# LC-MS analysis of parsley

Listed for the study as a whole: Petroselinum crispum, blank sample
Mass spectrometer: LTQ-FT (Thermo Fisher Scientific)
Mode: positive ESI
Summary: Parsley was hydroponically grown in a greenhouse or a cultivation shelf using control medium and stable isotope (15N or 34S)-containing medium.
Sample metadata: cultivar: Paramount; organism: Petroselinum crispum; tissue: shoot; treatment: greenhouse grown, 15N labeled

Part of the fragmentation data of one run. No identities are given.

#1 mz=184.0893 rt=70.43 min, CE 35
169.084 7
166.045 100
147.891 57
142.845 13
141.918 5
129.953 7

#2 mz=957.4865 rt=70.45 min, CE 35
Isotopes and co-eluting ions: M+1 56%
921.352 7
903.424 5
795.327 100
777.521 6
705.317 14
673.676 4

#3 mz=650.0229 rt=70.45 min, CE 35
631.225 69
621.197 34
617.396 47
615.007 36
611.422 23
599.163 28
593.695 26
564.490 23
533.274 27
505.506 26
501.254 26
473.458 38
415.163 34
271.145 100

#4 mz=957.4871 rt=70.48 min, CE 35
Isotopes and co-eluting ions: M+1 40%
922.359 5
796.312 100
795.458 18
778.553 4
706.419 5

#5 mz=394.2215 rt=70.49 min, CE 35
377.095 51
376.130 100
367.245 11
359.096 21
348.050 17
336.265 10
330.103 8
281.952 13
280.740 11
208.233 7
194.095 8
190.991 20
181.099 13
179.141 7

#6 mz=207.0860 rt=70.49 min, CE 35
192.011 19
188.932 100
179.021 13
177.103 17
176.102 11
163.040 29
150.983 88
146.985 22
144.960 27
133.071 46
128.965 24
122.971 91
105.038 15
88.994 14

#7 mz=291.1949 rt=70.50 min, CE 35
273.189 100
263.140 6
249.106 5
245.124 12
233.187 15
231.177 6
215.198 6
207.123 31
197.019 53
179.010 39
161.057 78

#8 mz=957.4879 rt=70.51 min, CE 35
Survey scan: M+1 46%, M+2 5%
922.482 8
904.433 8
796.356 100
795.516 28
778.377 7
706.476 11
674.423 6

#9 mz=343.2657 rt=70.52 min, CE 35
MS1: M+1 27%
326.397 5
325.180 100
282.284 16

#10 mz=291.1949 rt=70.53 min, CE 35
273.927 6
273.119 100
262.996 16
255.114 8
245.184 8
233.178 20
231.122 14
217.056 6
207.143 37
197.098 57
189.116 13
179.052 34
161.048 58
151.037 12

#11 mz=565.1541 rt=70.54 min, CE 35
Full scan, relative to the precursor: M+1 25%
547.175 10
546.429 5
433.044 48
403.143 5
271.094 100

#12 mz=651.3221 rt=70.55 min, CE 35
565.025 5
521.256 16
519.174 58
373.269 10
271.044 100

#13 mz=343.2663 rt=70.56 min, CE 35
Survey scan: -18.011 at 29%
326.308 4
325.166 100

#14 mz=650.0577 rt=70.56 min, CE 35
631.447 45
626.443 20
617.325 25
574.148 28
533.391 24
520.195 100
519.369 95
417.312 29
399.146 21
373.085 71
371.244 31
315.102 28
271.116 21
223.097 41

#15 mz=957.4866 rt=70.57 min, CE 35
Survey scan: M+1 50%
923.401 8
797.383 100
796.560 24
795.210 9
779.371 6
707.473 12

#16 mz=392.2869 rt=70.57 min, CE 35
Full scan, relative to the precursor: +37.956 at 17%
375.410 23
374.364 77
364.857 9
363.357 9
343.231 32
328.848 10
279.958 25
278.927 19
261.054 17
211.073 14
166.861 15
149.994 59
148.924 100
123.074 24

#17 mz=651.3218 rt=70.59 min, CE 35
565.039 7
521.291 29
520.638 5
519.100 64
433.134 5
417.181 5
373.163 22
329.126 4
271.097 100

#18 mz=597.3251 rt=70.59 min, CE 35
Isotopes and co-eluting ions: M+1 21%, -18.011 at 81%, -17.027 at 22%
579.411 100
565.329 16
553.390 31
537.283 17
535.338 13
516.207 14
493.430 15
465.378 17
435.353 9
433.089 24
421.350 12
409.183 18
379.357 18
321.326 9

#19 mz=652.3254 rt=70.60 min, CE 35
634.348 8
576.276 10
522.291 58
521.318 20
520.152 94
519.013 17
434.174 8
418.191 11
374.141 39
373.084 13
342.349 12
328.979 6
272.124 81
271.062 100

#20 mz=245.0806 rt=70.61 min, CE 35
188.956 100

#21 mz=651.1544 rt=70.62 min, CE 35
575.338 4
565.068 4
521.279 40
520.217 4
519.037 62
433.122 5
417.181 8
373.218 28
341.173 6
329.151 5
271.068 100
223.090 5

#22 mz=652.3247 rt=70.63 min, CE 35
634.201 11
566.030 13
522.206 98
521.302 19
520.118 97
519.230 32
504.429 11
418.254 14
400.271 13
374.213 42
373.097 22
272.029 100
271.044 100
223.183 9

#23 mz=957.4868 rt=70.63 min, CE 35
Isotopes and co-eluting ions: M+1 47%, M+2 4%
923.450 9
905.419 5
797.441 100
796.464 27
795.146 10
779.454 7
707.477 8
675.402 5

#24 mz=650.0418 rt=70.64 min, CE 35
631.331 21
617.387 22
521.248 72
520.246 94
519.309 55
501.196 41
437.286 32
416.286 23
373.232 100
371.193 37
341.263 46
315.069 27
311.152 27
271.144 26

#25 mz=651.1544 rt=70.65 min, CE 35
575.352 4
565.098 5
521.192 44
520.321 9
519.090 66
433.166 4
417.224 9
373.158 35
341.182 9
329.087 6
317.117 5
271.057 100
223.118 5

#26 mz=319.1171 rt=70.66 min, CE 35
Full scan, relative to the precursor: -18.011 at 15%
203.050 100

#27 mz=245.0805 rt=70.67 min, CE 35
188.971 100

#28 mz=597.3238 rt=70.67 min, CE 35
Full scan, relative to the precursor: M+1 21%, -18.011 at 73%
579.215 100
553.118 45
537.442 26
529.662 10
523.413 14
515.875 12
509.396 28
495.336 20
477.472 10
465.046 20
451.071 25
432.945 31
345.191 13
199.227 10

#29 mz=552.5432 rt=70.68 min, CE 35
535.354 23
534.250 20
517.065 7
509.282 8
503.372 8
500.764 8
493.458 15
476.998 8
475.253 7
423.361 7
405.301 30
404.280 100
398.204 7
359.309 7

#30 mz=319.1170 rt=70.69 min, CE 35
202.969 100

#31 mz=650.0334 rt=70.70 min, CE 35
631.196 25
575.184 15
573.212 13
521.211 27
520.201 100
519.065 23
501.900 12
500.989 16
417.368 11
416.273 20
415.226 11
399.308 13
373.279 55
341.133 13

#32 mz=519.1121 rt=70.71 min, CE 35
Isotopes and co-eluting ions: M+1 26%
501.244 4
433.121 25
271.072 100

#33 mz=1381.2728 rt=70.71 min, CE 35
1339.728 57
1328.336 31
1312.458 37
1283.129 77
1241.402 40
1225.849 90
1219.890 100
1218.950 51
1218.301 87
1167.773 71
1056.087 28
1046.449 77
828.316 61
580.397 33

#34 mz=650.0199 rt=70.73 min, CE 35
631.308 34
617.355 12
521.225 41
520.270 90
519.153 43
502.305 20
501.144 34
469.346 12
437.257 17
373.289 100
371.274 28
341.148 29
310.937 12
223.081 13

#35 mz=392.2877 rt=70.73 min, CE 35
374.999 35
374.190 42
350.963 11
343.164 7
325.196 6
279.732 18
271.256 10
261.251 12
193.024 8
168.023 12
166.920 17
150.011 27
149.021 100
135.181 5

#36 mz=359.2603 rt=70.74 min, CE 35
341.375 62
340.389 100
323.170 7
314.359 8
105.987 5

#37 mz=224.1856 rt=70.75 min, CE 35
210.071 6
208.021 100
207.076 52
206.090 10
200.864 5
196.139 5

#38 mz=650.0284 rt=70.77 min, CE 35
632.195 31
631.201 26
573.286 27
521.384 32
520.166 100
519.122 71
501.272 75
373.076 53
347.235 59
341.275 33
317.215 23
311.236 40
264.873 22
223.078 34

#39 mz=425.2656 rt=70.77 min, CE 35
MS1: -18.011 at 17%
407.218 100
379.317 15
365.200 33
357.205 11
351.301 25
337.331 14
333.872 12
325.972 10
295.230 17
291.033 10
267.129 11
261.243 15
237.063 14
121.882 11

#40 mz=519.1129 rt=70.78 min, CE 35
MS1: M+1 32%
433.052 18
271.064 100

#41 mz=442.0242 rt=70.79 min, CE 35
424.112 93
423.257 100
414.001 68
405.366 40
401.361 35
397.404 33
396.281 56
383.358 40
368.026 48
366.973 76
364.246 36
328.069 38
294.960 34
205.048 56

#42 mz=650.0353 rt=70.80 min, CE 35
632.221 30
631.256 46
521.232 48
520.230 97
519.225 100
501.325 31
453.337 23
437.254 47
415.706 22
373.287 91
371.355 26
347.167 26
315.080 36
191.136 28

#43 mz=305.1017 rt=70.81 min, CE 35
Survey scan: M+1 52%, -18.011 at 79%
203.008 100

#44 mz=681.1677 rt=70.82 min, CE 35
663.281 9
662.388 8
618.228 8
595.208 7
549.019 51
505.000 5
463.202 4
460.141 5
433.264 5
301.117 100
286.141 9
272.951 4
258.149 4

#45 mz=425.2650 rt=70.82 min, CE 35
407.284 100
406.330 12
384.217 13
366.712 18
365.187 22
351.314 28
337.344 14
326.932 13
323.134 14
295.188 19
251.253 14
205.172 18
192.140 13
190.892 18

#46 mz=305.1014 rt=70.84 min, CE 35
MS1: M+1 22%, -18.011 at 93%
202.997 100

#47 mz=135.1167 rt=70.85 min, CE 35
119.011 11
106.998 100
92.964 31

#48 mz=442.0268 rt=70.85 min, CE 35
433.137 44
424.435 41
423.298 100
405.284 32
396.034 50
395.284 23
382.376 51
379.264 25
349.249 21
295.203 37
267.272 24
227.195 31
212.946 41
205.095 23

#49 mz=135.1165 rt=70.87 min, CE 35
119.000 11
106.976 100
92.943 28

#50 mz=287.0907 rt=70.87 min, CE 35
202.954 100

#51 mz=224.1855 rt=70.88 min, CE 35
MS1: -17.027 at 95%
209.890 8
208.066 93
207.061 57
206.058 9
200.810 6
196.088 5
182.910 100
178.146 6

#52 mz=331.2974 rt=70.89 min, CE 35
316.298 4
314.309 4
313.322 100
295.155 20
286.279 7
285.090 8
271.229 5
254.931 18
252.838 8

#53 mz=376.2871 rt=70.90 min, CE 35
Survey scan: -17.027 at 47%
359.360 83
349.257 100
348.038 17
344.344 15
341.342 79
340.297 77
334.850 28
332.404 22
331.285 40
330.203 31
326.946 29
311.351 27
241.291 15
211.150 22

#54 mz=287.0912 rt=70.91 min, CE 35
202.976 100

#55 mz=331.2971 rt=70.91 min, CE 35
314.253 8
313.326 100
299.361 9
285.091 7
271.044 5
253.019 14

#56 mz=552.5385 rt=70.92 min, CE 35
535.158 100
534.061 30
516.402 9
509.437 13
495.433 11
494.179 11
493.304 17
478.167 9
451.428 11
422.369 15
405.383 43
404.319 29
389.244 13
165.116 8

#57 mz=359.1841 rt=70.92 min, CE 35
341.317 37
340.422 100
313.895 5
106.018 6

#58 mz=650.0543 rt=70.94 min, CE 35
632.565 37
617.075 25
591.759 31
589.383 27
582.173 29
581.544 34
521.313 51
520.136 91
453.537 49
437.301 100
425.214 80
370.918 38
329.047 32
271.173 47

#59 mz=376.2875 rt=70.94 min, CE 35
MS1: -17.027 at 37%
359.268 58
358.351 100
335.353 18
333.270 43
331.030 44
317.344 26
301.780 18
290.266 32
289.267 18
286.266 19
280.287 15
260.245 33
149.968 17
139.100 17

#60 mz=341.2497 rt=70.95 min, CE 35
323.199 100
305.241 5
247.228 6

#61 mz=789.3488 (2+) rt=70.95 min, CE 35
1072.257 70
771.154 60
754.079 100
731.141 53
712.140 65
659.127 48
565.305 57
488.103 76
471.202 87
435.534 68
391.405 54
363.736 54
314.045 60
271.024 56

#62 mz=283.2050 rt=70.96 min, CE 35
273.912 8
265.193 100
255.090 19
247.229 15
241.149 10
237.091 57
225.268 14
223.177 14
213.145 7
209.108 14
173.147 9
159.158 7
109.114 8
94.939 10

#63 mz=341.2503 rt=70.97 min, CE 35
323.217 100
305.377 5

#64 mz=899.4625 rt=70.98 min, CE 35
845.556 5
737.348 100
719.536 8
647.453 20
615.623 7

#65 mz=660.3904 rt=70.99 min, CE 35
642.182 74
625.724 21
625.037 100
619.166 40
616.187 26
607.547 38
606.934 57
535.034 23
463.462 28
391.473 17
331.324 36
327.882 27
266.284 20
263.320 18

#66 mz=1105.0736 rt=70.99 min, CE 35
1068.309 19
1060.382 26
1032.434 12
1001.389 16
974.369 41
956.405 34
942.403 100
941.289 18
906.616 22
870.194 23
812.446 29
794.452 21
680.395 16
678.438 12

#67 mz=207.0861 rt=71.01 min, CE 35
191.061 7
189.029 100
178.980 12
177.074 8
176.059 9
165.013 8
151.044 69
146.974 24
144.910 24
133.044 36
128.892 23
123.023 9
110.968 8
88.923 17

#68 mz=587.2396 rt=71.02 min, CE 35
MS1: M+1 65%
572.200 11
569.252 56
559.286 19
543.235 13
527.288 6
525.455 16
515.302 17
514.339 6
513.426 7
406.262 21
405.283 100
377.298 7
305.232 22
283.254 8

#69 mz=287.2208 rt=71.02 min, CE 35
203.037 100

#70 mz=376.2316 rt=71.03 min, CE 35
359.057 24
358.077 100
349.100 21
341.031 12
326.287 22
314.165 12
313.220 13
302.323 12
298.683 11
213.026 14
197.081 20
193.156 14
168.862 19
113.059 20

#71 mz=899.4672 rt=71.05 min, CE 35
863.495 7
737.323 100
719.395 11
647.418 16
615.551 9

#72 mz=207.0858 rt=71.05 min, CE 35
189.067 100
179.103 8
177.076 6
176.073 8
161.076 6
151.003 64
146.962 21
144.955 23
133.056 32
128.847 20
122.855 10
110.960 6
108.866 5
88.994 16

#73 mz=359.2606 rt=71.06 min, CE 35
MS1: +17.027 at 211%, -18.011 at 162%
341.327 100
323.175 6
315.319 5
314.379 14
313.183 16
271.249 5
105.963 8
101.972 5

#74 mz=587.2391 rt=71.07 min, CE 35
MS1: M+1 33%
572.403 10
569.315 31
559.363 18
543.382 13
525.271 12
515.240 7
514.196 10
407.218 6
406.203 16
405.215 100
387.288 7
369.171 9
345.283 7
305.207 14

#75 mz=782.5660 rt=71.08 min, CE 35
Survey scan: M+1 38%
765.067 76
764.393 48
749.832 100
746.721 73
737.823 59
732.480 55
723.109 92
693.151 50
626.473 75
599.548 56
551.385 59
504.124 85
501.542 58
390.420 50

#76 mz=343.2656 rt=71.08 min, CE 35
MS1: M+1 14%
325.255 100
307.221 5

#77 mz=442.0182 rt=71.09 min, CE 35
432.828 21
424.170 40
423.344 100
419.442 18
395.145 15
385.134 21
381.179 25
369.051 22
367.907 33
353.195 22
309.162 20
270.255 17
235.209 13
209.228 16

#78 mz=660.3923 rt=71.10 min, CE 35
642.373 91
628.335 16
625.093 61
624.302 23
616.809 15
607.245 100
599.668 19
588.618 17
585.061 23
543.832 17
502.317 25
497.666 15
479.248 20
267.091 25

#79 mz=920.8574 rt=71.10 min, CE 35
902.409 91
891.882 100
888.476 24
801.541 31
790.001 66
740.395 36
736.173 33
587.546 26
585.257 81
536.040 53
452.359 46
428.520 31
362.404 52
287.980 29

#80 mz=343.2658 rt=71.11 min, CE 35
325.216 100

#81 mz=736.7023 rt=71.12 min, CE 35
684.187 34
671.935 22
664.221 37
627.498 28
619.262 25
588.430 41
567.327 22
519.261 36
513.554 45
465.326 100
340.983 55
281.151 30
271.049 83
235.111 22

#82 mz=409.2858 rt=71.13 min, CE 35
391.343 100
390.393 75
351.298 24
349.270 21
347.246 18
345.427 9
321.103 15
315.152 8
291.340 9
277.096 8
271.199 9
237.055 12
183.015 7
170.107 8

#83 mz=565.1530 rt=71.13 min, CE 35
547.238 10
433.113 47
401.246 25
271.076 100

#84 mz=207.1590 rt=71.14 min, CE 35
192.096 5
189.010 100
179.162 11
176.950 9
176.012 9
160.947 5
150.924 71
146.912 23
145.039 22
132.955 38
128.995 18
122.968 21
111.023 6
88.989 15

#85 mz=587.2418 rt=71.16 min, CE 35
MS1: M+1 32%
573.268 10
570.330 37
569.325 19
560.305 21
559.300 9
544.430 12
526.348 9
515.299 16
514.184 11
407.302 19
406.262 100
405.175 91
306.232 11
305.146 17

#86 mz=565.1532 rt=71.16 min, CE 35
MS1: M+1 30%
546.751 7
433.074 42
401.310 26
400.668 8
271.062 100

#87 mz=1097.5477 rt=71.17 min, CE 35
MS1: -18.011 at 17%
1079.416 4
1061.354 8
935.259 100
899.476 9
797.480 5
773.384 61
755.389 5

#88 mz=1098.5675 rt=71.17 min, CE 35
1062.322 13
936.513 100
935.728 36
918.449 4
900.216 15
882.360 4
774.382 80
773.295 31
684.485 5
652.517 5

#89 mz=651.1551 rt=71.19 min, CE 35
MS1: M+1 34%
564.901 6
519.143 57
433.035 6
271.010 100

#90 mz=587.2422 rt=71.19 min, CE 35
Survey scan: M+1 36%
573.282 9
570.318 42
569.257 13
560.340 19
544.402 12
526.333 8
516.320 8
515.321 13
407.188 14
406.211 100
405.226 68
346.273 8
305.141 15
283.219 7

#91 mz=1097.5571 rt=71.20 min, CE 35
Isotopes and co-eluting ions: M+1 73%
1061.375 6
935.359 100
917.238 6
899.445 9
881.472 6
773.356 58
